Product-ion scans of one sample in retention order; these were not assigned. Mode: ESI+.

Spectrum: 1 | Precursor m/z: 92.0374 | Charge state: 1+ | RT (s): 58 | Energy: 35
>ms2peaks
	52.0189=999
	65.0266=241
	92.0373=192
	66.0219=76

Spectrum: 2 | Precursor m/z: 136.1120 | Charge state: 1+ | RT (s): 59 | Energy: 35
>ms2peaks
	136.1120=999
	121.0887=15

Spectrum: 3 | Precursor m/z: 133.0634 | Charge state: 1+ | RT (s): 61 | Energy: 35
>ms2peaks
	105.0703=999
	68.0858=945
	102.0888=866
	94.9479=852
	64.0686=799
	120.1277=770
	56.9987=715

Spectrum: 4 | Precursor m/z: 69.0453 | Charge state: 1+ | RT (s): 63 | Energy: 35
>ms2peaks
	69.0454=999

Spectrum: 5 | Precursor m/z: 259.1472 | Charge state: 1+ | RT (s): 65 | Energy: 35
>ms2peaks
	217.1585=999
	231.1737=755
	222.2804=683
	173.1322=652
	57.0706=646
	133.1010=617
	213.1639=588
	199.1480=557
	175.1117=458
	157.1009=450
	161.0954=440
	189.1269=403
	140.8941=375
	165.8216=358
	253.1782=325

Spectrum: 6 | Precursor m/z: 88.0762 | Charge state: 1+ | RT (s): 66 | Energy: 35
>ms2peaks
	88.0761=999
	70.0658=698
	71.0498=68
	71.0689=35
	60.0813=29

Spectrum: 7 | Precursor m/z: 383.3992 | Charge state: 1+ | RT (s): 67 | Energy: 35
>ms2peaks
	193.1334=999
	218.0023=437
	313.1760=321
	128.9535=225
	121.0288=185
	379.2755=138
	364.8657=138
	357.2741=129
	197.0602=127
	282.8537=115
	128.8328=110
	53.0639=96

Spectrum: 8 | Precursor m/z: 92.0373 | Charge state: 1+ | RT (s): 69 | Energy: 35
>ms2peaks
	52.0189=999
	65.0267=157
	92.0375=111
	86.9925=65
	74.0607=64

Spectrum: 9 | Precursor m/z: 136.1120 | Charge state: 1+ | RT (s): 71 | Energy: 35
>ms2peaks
	136.1120=999
	121.0887=19

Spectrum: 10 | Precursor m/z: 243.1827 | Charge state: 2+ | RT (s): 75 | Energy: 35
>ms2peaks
	102.0917=999
	243.1828=996
	302.1957=381
	123.1170=341
	226.1799=220
	193.1386=211
	81.0705=108
	345.2379=84
	62.0607=81
	202.1075=71
	424.3046=64
	57.0706=56
	85.0653=45
	84.0814=43
	180.1748=41
	128.1070=38
	103.0948=35
	173.1224=34
	95.0860=29
	324.2162=28
	153.2106=26
	70.9561=24

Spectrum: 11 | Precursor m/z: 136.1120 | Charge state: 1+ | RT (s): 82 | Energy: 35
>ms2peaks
	136.1119=999
	121.0887=15

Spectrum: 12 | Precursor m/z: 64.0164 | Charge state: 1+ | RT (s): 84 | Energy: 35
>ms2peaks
	64.0189=999
	58.1259=401
	58.7921=388
	57.3675=376

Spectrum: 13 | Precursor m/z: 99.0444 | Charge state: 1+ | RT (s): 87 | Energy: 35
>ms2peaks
	99.0444=999
	55.0186=638
	58.0658=31
	82.0657=18
	81.0451=13
	50.9891=13
	82.0292=13
	71.0609=13
	83.8783=13
	73.9474=12
	81.0269=11
	79.0921=11
	52.0302=10

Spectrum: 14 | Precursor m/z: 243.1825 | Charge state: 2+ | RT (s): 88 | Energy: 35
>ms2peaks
	243.1831=999
	102.0917=959
	302.1956=376
	123.1169=345
	193.1384=292
	226.1800=185
	81.0704=144
	62.0607=132
	215.1552=101
	345.2387=88
	202.1076=65
	85.0654=59
	215.1422=58
	167.0705=55
	57.0706=53
	424.3059=50
	84.0813=45
	193.6404=43
	103.0952=43
	95.0859=39
	164.6095=37
	128.1071=35

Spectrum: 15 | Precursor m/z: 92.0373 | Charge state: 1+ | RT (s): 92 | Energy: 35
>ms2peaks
	52.0189=999
	65.0267=189
	92.0374=131
	66.0219=95
	60.0894=66
	78.9185=65
	69.0868=55

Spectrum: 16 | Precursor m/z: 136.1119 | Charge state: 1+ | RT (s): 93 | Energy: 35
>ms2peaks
	136.1120=999
	121.0887=15

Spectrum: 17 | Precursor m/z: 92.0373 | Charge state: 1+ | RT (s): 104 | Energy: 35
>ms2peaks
	52.0189=999
	65.0267=175
	92.0375=91
	76.9054=65
	63.8841=53

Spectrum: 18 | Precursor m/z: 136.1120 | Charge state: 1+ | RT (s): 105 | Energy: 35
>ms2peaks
	136.1120=999
	121.0887=17

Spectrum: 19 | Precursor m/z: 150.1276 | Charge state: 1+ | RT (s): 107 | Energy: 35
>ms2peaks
	150.1276=999
	135.1042=18

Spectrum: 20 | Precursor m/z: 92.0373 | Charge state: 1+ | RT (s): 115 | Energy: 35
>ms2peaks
	52.0189=999
	65.0266=242
	92.0374=154
	78.8736=85
	65.9724=66
	56.0068=63
	87.0351=58
	65.8924=56

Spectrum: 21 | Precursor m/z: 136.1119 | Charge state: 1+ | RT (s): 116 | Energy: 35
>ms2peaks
	136.1120=999
	121.0886=14

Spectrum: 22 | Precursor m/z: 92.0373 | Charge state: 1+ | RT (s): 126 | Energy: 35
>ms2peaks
	52.0190=999
	65.0268=225
	92.0374=113
	66.0219=58
	78.8829=54

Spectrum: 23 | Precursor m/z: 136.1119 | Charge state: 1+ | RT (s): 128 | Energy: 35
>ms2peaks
	136.1120=999
	121.0887=15

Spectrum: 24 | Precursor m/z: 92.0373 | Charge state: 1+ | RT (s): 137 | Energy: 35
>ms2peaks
	52.0190=999
	65.0267=211
	92.0375=102
	85.0830=75
	84.9919=67
	78.0253=67

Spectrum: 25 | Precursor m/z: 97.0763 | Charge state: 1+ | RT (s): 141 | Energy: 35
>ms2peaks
	97.0764=999
	56.0502=30
	79.0548=6

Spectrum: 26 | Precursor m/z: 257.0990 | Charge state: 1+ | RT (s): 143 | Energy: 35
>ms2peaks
	257.0991=999
	129.0521=9

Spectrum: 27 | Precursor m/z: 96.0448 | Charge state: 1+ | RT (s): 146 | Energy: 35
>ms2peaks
	96.0448=999
	68.0501=22

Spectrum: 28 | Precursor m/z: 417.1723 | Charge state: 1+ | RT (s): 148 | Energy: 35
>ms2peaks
	417.1725=999
	255.1205=11
	86.0969=8
	185.0423=5

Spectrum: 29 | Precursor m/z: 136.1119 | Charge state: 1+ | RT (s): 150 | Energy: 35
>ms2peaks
	136.1120=999
	121.0887=18

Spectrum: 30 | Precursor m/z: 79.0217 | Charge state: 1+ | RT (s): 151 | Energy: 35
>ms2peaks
	79.0218=999
	63.9984=420
	61.0114=180
	62.0192=39
	62.9906=24
	61.0721=6

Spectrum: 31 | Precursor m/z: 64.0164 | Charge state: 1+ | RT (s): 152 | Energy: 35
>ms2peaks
	64.0188=999
	53.3547=848
	56.7432=798
	62.0950=736

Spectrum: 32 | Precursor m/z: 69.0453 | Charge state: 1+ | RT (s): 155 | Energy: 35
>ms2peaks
	69.0454=999
	63.9688=6

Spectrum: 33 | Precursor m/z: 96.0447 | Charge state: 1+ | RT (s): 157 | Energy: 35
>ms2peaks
	96.0448=999
	68.0501=22

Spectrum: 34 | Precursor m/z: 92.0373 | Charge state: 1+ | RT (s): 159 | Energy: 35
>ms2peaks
	52.0189=999
	65.0267=142
	92.0374=85
	72.0676=81
	66.0220=68

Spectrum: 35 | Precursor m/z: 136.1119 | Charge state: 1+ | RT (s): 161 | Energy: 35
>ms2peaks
	136.1120=999
	121.0887=17

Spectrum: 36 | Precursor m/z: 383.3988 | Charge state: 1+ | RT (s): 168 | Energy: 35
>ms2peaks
	193.1332=999
	313.1747=376
	187.0963=263
	113.0598=226
	145.0856=207
	78.9317=186
	210.7532=183
	232.8832=162

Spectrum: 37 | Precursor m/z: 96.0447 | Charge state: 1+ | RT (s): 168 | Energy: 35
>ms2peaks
	96.0448=999
	68.0502=22

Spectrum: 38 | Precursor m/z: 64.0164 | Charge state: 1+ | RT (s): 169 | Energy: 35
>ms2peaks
	64.0189=999

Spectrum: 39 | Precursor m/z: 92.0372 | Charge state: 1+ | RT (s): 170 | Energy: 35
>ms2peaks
	52.0189=999
	65.0267=265
	92.0375=135
	66.0219=92
	60.9264=60

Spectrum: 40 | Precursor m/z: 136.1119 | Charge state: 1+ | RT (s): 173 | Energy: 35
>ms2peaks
	136.1120=999
	121.0888=15

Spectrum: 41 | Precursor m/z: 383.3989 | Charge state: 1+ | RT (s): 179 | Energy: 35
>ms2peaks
	193.1335=999
	313.1755=377
	105.0248=176
	187.0973=175
	365.2076=167
	165.1384=164
	220.7900=163
	61.9160=157
	74.9958=141
	112.0765=138
	114.9937=137

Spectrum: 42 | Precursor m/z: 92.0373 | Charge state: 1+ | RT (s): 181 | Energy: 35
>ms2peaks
	52.0190=999
	65.0267=218
	92.0373=159

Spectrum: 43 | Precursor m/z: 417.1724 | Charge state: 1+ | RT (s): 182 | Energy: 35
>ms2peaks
	417.1724=999
	255.1199=12
	86.0968=7
	144.9512=6
	170.8736=6
	138.8902=6
	294.1839=6
	311.7775=5
	65.0262=5
	129.8992=5

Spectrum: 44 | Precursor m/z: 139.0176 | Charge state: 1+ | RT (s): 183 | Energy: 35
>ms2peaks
	121.0398=999
	56.9656=114
	94.0656=40
	121.0759=33
	111.0920=32
	93.0453=22
	98.0967=21
	99.9323=20
	65.8936=19
	83.9878=18

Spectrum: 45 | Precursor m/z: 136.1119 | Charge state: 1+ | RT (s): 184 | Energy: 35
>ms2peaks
	136.1120=999
	121.0888=14

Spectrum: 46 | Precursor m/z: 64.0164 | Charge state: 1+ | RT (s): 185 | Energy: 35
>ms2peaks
	64.0189=999
	62.1720=802

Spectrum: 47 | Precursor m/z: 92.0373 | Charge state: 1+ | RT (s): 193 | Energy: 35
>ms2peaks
	52.0190=999
	65.0267=169
	92.0375=130
	51.9914=75
	63.8924=63

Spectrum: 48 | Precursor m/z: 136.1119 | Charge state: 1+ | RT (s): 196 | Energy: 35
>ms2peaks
	136.1121=999
	121.0888=18

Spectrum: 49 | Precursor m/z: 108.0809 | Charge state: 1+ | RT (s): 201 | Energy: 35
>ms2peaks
	108.0810=999
	67.0547=9
	60.9509=8

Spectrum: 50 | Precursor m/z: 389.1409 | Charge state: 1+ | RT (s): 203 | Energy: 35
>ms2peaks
	389.1412=999
	86.0970=47
	72.0814=31
	180.8033=23
	78.9040=21
	94.8661=19
	184.7853=18
	132.0991=18
	150.0272=18
	94.8620=17

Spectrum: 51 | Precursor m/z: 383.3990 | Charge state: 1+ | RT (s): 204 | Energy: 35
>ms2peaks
	193.1332=999
	218.0098=756
	313.1757=450
	187.0965=366
	205.1070=233
	365.2080=171
	260.0551=168
	127.0381=162
	67.0549=161
	212.8032=157
	351.0804=146

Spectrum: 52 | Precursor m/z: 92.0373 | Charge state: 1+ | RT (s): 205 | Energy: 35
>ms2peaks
	52.0189=999
	65.0266=216
	92.0374=135
	79.0770=65
	64.9624=63
	54.9941=58

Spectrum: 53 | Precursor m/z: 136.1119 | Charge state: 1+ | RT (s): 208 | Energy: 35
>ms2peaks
	136.1120=999
	121.0887=17

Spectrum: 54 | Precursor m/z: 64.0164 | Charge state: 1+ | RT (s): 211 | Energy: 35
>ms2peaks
	64.0189=999

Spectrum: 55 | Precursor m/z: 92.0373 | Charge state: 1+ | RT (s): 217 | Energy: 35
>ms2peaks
	52.0189=999
	65.0267=205
	92.0374=91
	57.9896=62
	57.0286=62
	66.9429=54

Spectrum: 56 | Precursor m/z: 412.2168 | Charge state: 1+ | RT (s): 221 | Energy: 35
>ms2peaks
	215.1276=999
	187.0964=928
	59.0612=919
	104.1076=883
	412.2189=878
	184.0737=844
	226.7595=773
	123.0806=741
	163.8725=679
	71.0951=666
	95.0862=608

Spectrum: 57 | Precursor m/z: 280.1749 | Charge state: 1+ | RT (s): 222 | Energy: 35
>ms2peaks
	120.0812=999
	239.1391=458
	62.9825=290
	238.0934=284
	149.0235=281
	166.0533=237
	200.0711=228
	117.0123=213
	158.8701=186
	121.0233=184
	58.0726=176
	56.9552=163

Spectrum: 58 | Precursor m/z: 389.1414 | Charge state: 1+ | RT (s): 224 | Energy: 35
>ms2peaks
	389.1411=999
	220.9037=29
	220.9152=24
	72.0814=23
	227.0881=19
	86.0969=17
	122.9747=15
	201.1812=14
	53.9152=12

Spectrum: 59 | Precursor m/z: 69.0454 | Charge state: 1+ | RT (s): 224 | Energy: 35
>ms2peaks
	69.0454=999
	59.0729=8

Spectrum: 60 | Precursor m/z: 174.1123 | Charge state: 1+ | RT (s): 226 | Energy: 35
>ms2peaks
	174.1137=999
	114.0916=559
	130.0581=441
	156.0735=430
	102.0634=325
	112.0480=324
	128.1071=296
	100.0760=280
	86.0604=279
	139.0758=252
	63.0526=214
	60.0719=204
	58.0658=199

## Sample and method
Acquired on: Q Exactive
Preparation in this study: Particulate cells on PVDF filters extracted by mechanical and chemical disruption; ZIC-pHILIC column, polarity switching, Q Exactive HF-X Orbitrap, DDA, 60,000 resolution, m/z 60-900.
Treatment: 13C7,15N-labelled homarine
Dose: 90 nM
Material: marine particulate matter on filter
Setting: Puget Sound seawater, 8 m depth, summer
Time: 96 hours
Latitude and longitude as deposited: 48.15 N, 123.01 W
Method: HILIC positive mode DDA
Data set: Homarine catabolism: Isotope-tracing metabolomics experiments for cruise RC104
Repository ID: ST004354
